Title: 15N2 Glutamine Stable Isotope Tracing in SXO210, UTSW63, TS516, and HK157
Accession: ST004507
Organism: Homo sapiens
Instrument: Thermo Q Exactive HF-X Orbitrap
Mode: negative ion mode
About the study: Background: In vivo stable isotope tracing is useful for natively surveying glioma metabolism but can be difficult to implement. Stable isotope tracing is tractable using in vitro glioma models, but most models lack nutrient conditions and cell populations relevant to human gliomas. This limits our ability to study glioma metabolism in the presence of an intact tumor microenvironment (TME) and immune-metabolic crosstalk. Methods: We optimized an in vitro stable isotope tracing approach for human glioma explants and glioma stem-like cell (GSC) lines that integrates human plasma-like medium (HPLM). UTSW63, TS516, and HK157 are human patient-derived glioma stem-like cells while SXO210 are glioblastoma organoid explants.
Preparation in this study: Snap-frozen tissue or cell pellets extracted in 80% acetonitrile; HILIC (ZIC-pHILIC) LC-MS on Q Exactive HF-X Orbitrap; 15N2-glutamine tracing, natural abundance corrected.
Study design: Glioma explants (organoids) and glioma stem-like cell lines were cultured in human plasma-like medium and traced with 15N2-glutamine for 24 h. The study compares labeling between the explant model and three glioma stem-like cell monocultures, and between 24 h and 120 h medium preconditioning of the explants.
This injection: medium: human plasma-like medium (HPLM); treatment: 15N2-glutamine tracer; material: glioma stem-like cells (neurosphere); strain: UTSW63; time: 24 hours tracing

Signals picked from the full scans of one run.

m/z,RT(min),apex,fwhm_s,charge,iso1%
219.977,5.96,5.7e4,11,-,-
186.958,5.96,5.5e4,7,-,-
206.974,5.96,4.6e4,6,-,-
239.893,5.96,4.2e4,13,-,-
115.003,5.98,2.2e5,18,-,-
103.040,5.98,1.7e5,7,-,-
265.929,5.98,1.4e5,13,-,-
181.015,5.98,1.2e5,19,-,-
159.965,5.98,1.1e5,22,-,-
204.000,5.98,8.7e4,11,-,-
363.906,5.98,7.9e4,14,-,-
164.938,5.98,7.5e4,12,-,-
231.943,5.98,6.4e4,5,-,-
209.977,5.98,5.7e4,9,-,-
273.076,5.98,5.6e4,12,-,-
212.078,5.98,5.4e4,44,-,-
363.964,5.98,4.6e4,13,-,-
177.967,5.98,4.1e4,6,-,-
448.884,5.98,3.8e4,7,-,-
148.970,6.00,1.4e5,9,-,-
321.896,6.00,7.5e4,14,-,-
156.963,6.00,5.2e4,14,-,-
429.935,6.00,4.6e4,11,-,-
286.003,6.00,4.3e4,12,-,-
403.899,6.00,3.8e4,25,-,-
212.987,6.02,3.6e4,25,-,-
121.039,6.08,4.0e4,26,-,-
286.916,6.10,1.2e5,32,-,-
326.909,6.10,4.3e4,22,-,-
301.059,6.10,4.0e4,12,-,-
203.023,6.12,1.4e5,32,-,-
384.893,6.12,8.7e4,35,-,-
144.030,6.12,3.4e4,29,-,-
136.999,6.14,5.7e5,50,-,-
285.085,6.14,1.1e5,11,-,-
225.064,6.14,8.6e4,12,-,-
323.041,6.14,5.8e4,13,-,-
211.965,6.14,5.0e4,21,-,-
116.050,6.14,4.5e4,11,-,-
138.031,6.14,3.7e4,102,-,-
